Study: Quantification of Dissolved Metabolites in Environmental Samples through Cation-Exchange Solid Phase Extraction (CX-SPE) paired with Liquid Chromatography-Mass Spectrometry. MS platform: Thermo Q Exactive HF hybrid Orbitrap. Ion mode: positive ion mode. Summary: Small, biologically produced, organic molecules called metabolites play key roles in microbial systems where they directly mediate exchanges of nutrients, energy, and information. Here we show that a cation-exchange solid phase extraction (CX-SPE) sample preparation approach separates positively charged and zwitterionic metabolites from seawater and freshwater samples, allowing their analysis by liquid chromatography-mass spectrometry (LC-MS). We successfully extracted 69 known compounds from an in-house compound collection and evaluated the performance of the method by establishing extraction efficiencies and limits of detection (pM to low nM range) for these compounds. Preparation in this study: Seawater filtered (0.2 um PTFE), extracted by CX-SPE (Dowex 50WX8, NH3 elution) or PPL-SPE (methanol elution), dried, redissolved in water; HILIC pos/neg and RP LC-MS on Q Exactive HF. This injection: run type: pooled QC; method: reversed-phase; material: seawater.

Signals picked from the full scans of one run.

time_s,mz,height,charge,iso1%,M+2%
526,178.568,5.3e4,-,-,-
526,292.191,5.0e4,-,-,-
526,247.133,2.3e5,1,15,-
526,207.560,1.7e5,2,28,-
526,149.060,8.2e4,-,-,-
526,373.087,7.8e4,-,-,-
526,335.128,1.0e5,1,28,-
526,426.207,5.8e4,-,-,-
526,121.029,5.1e4,-,-,-
527,167.070,3.1e5,1,10,-
528,353.215,1.0e5,-,-,-
529,188.564,4.0e5,-,-,-
529,399.211,1.0e5,1,27,-
529,111.537,8.1e4,-,-,-
530,308.259,1.1e5,1,25,-
530,290.031,4.6e4,-,-,-
530,95.050,4.0e5,-,-,-
530,224.201,5.1e4,-,-,-
531,331.191,1.1e5,1,24,-
531,222.541,4.9e4,-,-,-
531,94.546,1.2e5,-,-,-
531,230.248,1.1e5,-,-,-
531,162.985,6.8e4,-,-,-
532,376.270,5.5e4,-,-,-
532,249.131,4.8e4,-,-,-
533,124.041,1.3e5,-,-,-
533,442.202,5.7e4,1,37,-
533,217.122,5.0e4,-,-,-
535,269.118,5.6e4,-,-,-
536,188.564,3.5e5,-,-,-
536,339.153,1.5e5,-,-,-
536,315.190,4.8e4,-,-,-
537,300.098,4.8e4,-,-,-
537,314.185,3.2e5,1,26,-
537,135.097,1.4e5,-,-,-
537,362.124,8.7e4,-,-,-
537,390.155,5.6e4,-,-,-
537,193.102,5.0e4,-,-,-
538,192.096,1.1e5,-,-,-
538,474.211,3.0e5,1,24,-
538,124.041,1.1e5,-,-,-
538,433.184,8.4e4,-,-,-
538,359.243,6.2e4,-,-,-
538,307.097,8.6e4,1,23,-
539,142.034,1.4e5,-,-,-
539,207.175,1.2e5,-,-,-
539,498.120,6.0e4,-,-,-
539,502.223,5.2e4,-,-,-
539,219.117,7.5e4,-,-,-
540,226.217,5.7e4,-,-,-
540,187.094,6.4e4,-,-,-
540,222.584,6.0e4,-,-,-
540,207.607,5.6e4,2,41,-
540,283.133,4.3e5,1,22,-
540,95.050,3.5e5,-,-,-
540,319.133,2.1e5,1,22,-
540,202.070,1.9e5,2,23,-
540,305.115,7.6e4,-,-,-
541,328.191,8.2e4,-,-,-
541,195.070,1.8e5,-,-,-
541,167.070,6.2e4,-,-,-
542,437.044,9.4e4,1,32,-
542,318.281,5.3e4,-,-,-
543,124.041,1.2e5,-,-,-
543,227.201,4.6e4,-,-,-
543,348.160,6.9e4,-,-,-
544,255.102,6.4e4,-,-,-
544,95.050,4.2e5,-,-,-
544,209.077,1.3e5,-,-,-
544,188.102,5.6e4,-,-,-
545,222.541,5.2e4,-,-,-
546,209.190,1.3e5,1,19,-
546,255.196,6.8e4,-,-,-
546,426.207,6.4e4,1,42,-
546,293.211,4.7e4,-,-,-
546,385.056,4.6e4,-,-,-
546,95.050,4.0e5,-,-,-
546,208.615,9.5e4,-,-,-
546,263.107,5.7e4,-,-,-
547,281.118,7.8e4,-,-,-
547,222.540,6.0e4,-,-,-
547,376.260,4.1e5,1,24,-
547,272.222,1.2e5,-,-,-
547,272.259,8.1e4,-,-,-
547,398.242,7.5e4,-,-,-
547,301.285,5.6e4,-,-,-
547,196.152,5.1e4,-,-,-
547,111.021,3.4e5,-,-,-
547,421.318,3.0e5,1,27,-
547,254.212,7.1e4,-,-,-
548,94.546,1.2e5,-,-,-
548,440.063,6.7e4,-,-,-
548,156.991,1.1e5,-,-,-
549,102.092,1.8e5,-,-,-
549,95.050,3.9e5,-,-,-
549,460.212,1.1e5,1,34,-
549,226.053,5.9e4,-,-,-
550,339.153,3.7e5,1,23,-
550,234.186,7.8e4,-,-,-
550,287.165,7.0e4,-,-,-
